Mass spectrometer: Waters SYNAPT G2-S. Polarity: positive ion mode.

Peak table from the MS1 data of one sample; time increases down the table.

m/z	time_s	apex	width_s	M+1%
158.969	174	1.8e2	9	-
213.884	174	1.4e2	10	-
134.936	175	4.2e2	21	-
230.885	175	3.6e2	9	-
193.927	175	3.4e2	14	-
219.934	175	2.1e2	9	-
190.933	175	1.0e2	12	-
202.890	175	9.5e1	11	-
142.956	177	3.8e2	10	-
246.862	177	3.0e2	7	-
149.018	177	2.2e2	15	-
241.884	177	1.5e2	8	-
200.141	179	4.7e2	9	-
236.938	179	1.4e2	10	-
281.099	179	1.1e2	6	-
170.093	180	1.8e2	10	-
192.936	181	2.2e2	8	-
177.944	182	2.6e2	9	-
172.971	182	1.6e2	14	-
141.929	182	1.4e2	17	-
92.960	182	1.2e2	6	-
112.965	182	7.3e1	10	-
284.237	183	2.8e2	8	-
125.980	183	2.1e2	18	-
116.967	183	1.7e2	9	-
179.059	183	1.6e2	12	-
178.904	183	1.3e2	8	-
100.925	183	3.2e2	6	-
138.957	183	1.9e2	12	-
383.264	183	1.6e2	14	-
124.949	183	1.4e2	6	-
131.999	183	1.4e2	6	-
199.144	183	1.3e2	16	-
195.997	183	1.2e2	9	-
118.079	184	2.1e2	6	-
429.249	184	1.7e2	10	-
209.926	185	2.6e2	5	-
111.962	186	3.2e2	11	-
131.075	186	1.4e2	15	-
184.988	188	2.9e2	23	-
141.977	188	2.7e2	8	-
122.054	188	2.1e2	14	-
173.925	188	1.3e2	23	-
115.973	188	1.2e2	11	-
114.964	188	9.1e1	7	-
241.881	190	2.7e2	5	-
172.128	190	2.1e2	4	-
246.860	190	1.8e2	15	-
309.185	190	1.7e2	10	-
179.101	190	1.5e2	10	-
99.962	190	3.2e2	9	-
86.945	190	1.5e2	7	-
93.967	190	1.4e2	20	-
91.047	190	1.2e2	11	-
111.085	190	9.0e1	7	-
131.924	192	3.6e2	13	-
174.143	192	2.2e2	19	-
120.004	192	1.6e2	23	-
293.109	192	1.5e2	9	-
317.047	192	1.4e2	10	-
391.289	192	7.1e1	6	-
142.959	193	3.2e2	4	-
140.960	193	3.0e2	9	-
192.945	193	2.3e2	12	-
163.034	193	1.8e2	22	-
168.994	193	1.2e2	8	-
367.270	193	1.1e2	6	-
182.129	193	9.3e1	9	-
209.923	194	2.4e2	5	-
105.027	194	2.1e2	20	-
281.102	194	1.6e2	8	-
190.930	194	1.6e2	16	-
170.088	194	1.6e2	8	-
162.931	194	1.3e2	8	-
192.941	195	2.4e2	12	-
130.960	195	1.6e2	13	-
143.953	195	1.3e2	5	-
154.977	196	2.6e2	3	-
197.124	196	2.1e2	26	-
184.881	196	1.7e2	5	-
145.029	196	2.0e2	11	-
109.962	196	1.7e2	25	-
161.090	196	1.6e2	6	-
141.929	196	1.2e2	16	-
100.950	197	4.1e2	13	-
98.964	197	2.5e2	9	-
284.233	197	1.8e2	4	-
112.961	197	1.4e2	10	-
189.937	197	1.1e2	7	-
101.957	197	1.0e2	15	-
93.004	197	8.2e1	7	-
195.908	198	2.9e2	13	-
114.959	198	2.8e2	29	-
126.965	198	2.7e2	5	-
193.925	198	2.3e2	26	-
139.956	199	3.0e2	9	-
140.956	199	2.4e2	9	-
219.933	199	2.1e2	11	-
134.021	199	1.1e2	13	-
199.175	199	1.1e2	12	-
413.275	200	2.3e2	7	-
182.024	200	2.0e2	10	-
429.246	200	2.0e2	11	-
312.328	200	1.7e2	9	-
236.937	200	8.7e1	9	-
192.142	200	3.7e2	4	-
100.925	200	2.8e2	16	-
172.971	200	2.0e2	33	-
327.197	200	1.3e2	9	-
191.913	202	1.6e2	23	-
161.090	202	1.6e2	7	-
220.934	202	1.0e2	7	-
214.138	203	2.0e2	11	-
161.008	203	1.8e2	15	-
214.916	203	1.7e2	8	-
127.973	205	3.3e2	9	-
177.123	205	2.4e2	18	-
192.946	205	1.6e2	8	-
116.969	205	1.6e2	17	-
130.003	205	1.4e2	17	-
133.920	205	9.1e1	12	-
156.072	206	2.4e2	5	-
122.054	206	1.9e2	10	-
199.179	206	1.8e2	4	-
212.917	206	9.5e1	10	-
92.959	206	1.1e2	11	-
214.914	207	3.8e2	15	-
141.978	207	2.0e2	15	-
96.965	207	1.1e2	3	-
192.155	208	4.6e2	8	-
140.996	208	3.0e2	4	-
126.980	208	2.0e2	13	-
114.962	208	1.9e2	18	-
171.144	208	3.2e2	27	-
136.924	208	3.1e2	7	-
99.962	208	2.8e2	4	-
86.011	208	9.8e1	15	-
127.949	209	1.5e2	14	-
144.988	209	8.0e1	12	-
161.093	210	2.6e2	12	-
159.111	210	1.1e2	10	-
149.090	210	6.8e1	8	-
154.978	211	1.8e2	8	-
219.054	211	1.5e2	15	-
156.884	211	7.2e1	12	-
246.860	212	2.4e2	18	-
142.960	212	2.0e2	23	-
312.328	212	1.7e2	12	-
190.931	212	1.3e2	10	-
184.880	212	1.1e2	10	-
138.966	213	2.6e2	13	-
170.092	213	2.1e2	10	-
272.878	213	1.2e2	7	-
179.059	213	1.2e2	10	-
134.020	213	9.1e1	10	-
209.978	213	8.4e1	12	-
192.937	215	3.7e2	12	-
173.073	215	2.6e2	13	-
78.977	215	1.9e2	10	-
116.969	215	1.8e2	11	-
140.064	215	1.2e2	15	-
161.006	216	2.6e2	7	-
284.235	216	2.3e2	8	-
149.017	216	2.2e2	8	-
114.977	216	1.0e2	10	-
181.930	216	9.5e1	8	-
384.268	216	8.4e1	13	-
192.943	217	1.7e2	10	-
262.856	217	1.2e2	6	-
329.848	217	7.4e1	8	-
218.865	218	9.7e1	10	-
170.113	218	7.0e1	5	-
120.004	219	2.2e2	8	-
190.928	219	2.0e2	13	-
301.074	220	3.6e2	27	-
197.125	220	2.9e2	9	-
268.909	220	2.2e2	16	-
199.144	220	1.9e2	7	-
182.187	220	1.0e2	13	-
93.968	220	9.9e1	10	-
181.102	220	2.7e2	5	-
95.966	220	2.6e2	12	-
209.924	220	2.4e2	14	-
189.934	220	2.0e2	8	-
116.021	220	1.8e2	7	-
183.108	221	3.9e2	17	-
184.989	221	3.1e2	8	-
151.915	221	2.7e2	6	-
98.964	221	2.4e2	9	-
156.956	221	2.2e2	15	-
172.128	221	1.3e2	11	-
223.904	221	1.3e2	15	-
149.092	221	6.5e1	4	-
195.998	222	2.1e2	5	-
247.891	222	1.6e2	10	-
138.982	222	1.5e2	7	-
208.907	222	1.1e2	10	-
309.939	222	1.0e2	9	-
200.140	222	3.8e2	16	-
137.958	222	3.3e2	11	-
